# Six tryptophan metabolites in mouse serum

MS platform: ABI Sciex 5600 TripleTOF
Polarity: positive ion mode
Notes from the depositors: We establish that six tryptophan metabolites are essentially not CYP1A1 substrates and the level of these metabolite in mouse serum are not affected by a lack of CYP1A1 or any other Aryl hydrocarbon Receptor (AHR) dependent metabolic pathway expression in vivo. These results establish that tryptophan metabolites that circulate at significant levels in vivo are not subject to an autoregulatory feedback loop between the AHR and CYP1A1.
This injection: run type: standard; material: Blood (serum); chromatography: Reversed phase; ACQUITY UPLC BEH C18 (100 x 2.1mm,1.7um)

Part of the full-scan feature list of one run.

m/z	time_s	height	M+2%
225.1109	452	7.4e1	-
269.1001	452	7.2e1	-
151.1113	452	7.1e1	-
337.1609	452	6.8e1	-
199.0941	454	6.5e2	-
146.0594	454	5.6e2	-
163.0759	454	4.4e2	-
150.1282	454	2.8e2	-
235.1666	454	1.9e2	-
129.0527	454	1.9e2	-
387.2385	454	1.6e2	-
125.0947	454	1.6e2	-
230.8907	454	1.6e2	-
332.2094	454	1.5e2	-
271.1170	454	1.4e2	-
207.0993	454	1.4e2	-
253.1041	454	1.3e2	-
223.1338	454	1.2e2	-
197.1152	454	1.2e2	-
125.9643	454	9.4e1	-
183.1006	454	8.5e1	-
169.1205	454	5.4e1	-
195.9129	456	2.2e2	-
299.1454	456	2.1e2	-
351.2394	456	2.1e2	-
138.9761	456	1.7e2	-
447.2918	456	1.4e2	-
211.0942	456	1.3e2	-
371.3152	456	1.2e2	-
267.1205	456	1.2e2	-
148.9324	456	9.0e1	-
75.0441	456	7.0e1	-
211.1303	456	5.9e1	-
157.9666	456	4.8e1	-
337.1186	459	7.6e1	-
415.2270	461	9.2e1	-
132.9645	463	5.1e1	-
218.2115	466	6.2e2	-
336.1258	466	1.3e2	-
209.9346	466	1.2e2	-
314.1654	466	1.1e2	-
229.1429	466	7.5e1	-
243.8836	466	7.1e1	-
257.1356	468	4.7e2	-
337.2246	468	2.9e2	-
255.1198	468	2.7e2	-
137.9641	468	2.4e2	-
161.0958	468	2.1e2	-
145.9543	468	2.0e2	-
262.8578	468	1.9e2	-
239.1256	468	1.6e2	-
185.9241	468	1.5e2	-
221.1536	468	1.3e2	-
215.0903	468	1.3e2	-
67.5226	468	1.3e2	-
139.9863	468	1.2e2	-
112.0066	468	1.1e2	-
437.2337	468	9.3e1	-
115.0745	468	9.0e1	-
256.0832	468	8.9e1	-
214.1133	468	7.0e1	-
101.9641	468	5.0e1	-
91.0537	468	4.3e1	-
371.1034	471	1.8e2	-
274.1720	471	8.2e1	-
181.0844	471	7.4e1	-
209.1168	471	7.3e1	-
55.0084	473	2.8e2	-
125.9661	473	8.4e1	-
141.0703	473	7.9e1	-
167.9175	473	6.9e1	-
321.1308	475	6.8e2	-
429.2438	475	9.5e1	-
397.1866	475	9.4e1	-
445.2797	475	8.5e1	-
87.9365	475	6.5e1	-
329.1580	478	4.1e2	-
257.2474	478	1.3e2	-
281.1357	478	1.0e2	-
296.8576	478	1.0e2	-
253.1795	478	9.4e1	-
136.1114	478	9.1e1	-
294.8612	478	8.5e1	-
144.9828	478	8.5e1	-
151.0355	478	7.0e1	-
89.5073	478	5.8e1	-
343.1731	480	3.0e2	-
267.1193	480	2.3e2	-
225.9127	480	1.8e2	-
271.1153	480	1.7e2	-
309.2267	480	1.6e2	-
511.3464	480	1.6e2	-
253.1434	480	1.5e2	-
135.9258	480	1.4e2	-
201.0736	480	1.3e2	-
186.9810	480	1.1e2	-
371.3173	480	9.0e1	-
160.9650	480	8.9e1	-
338.2225	480	8.6e1	-
234.0959	480	7.2e1	-
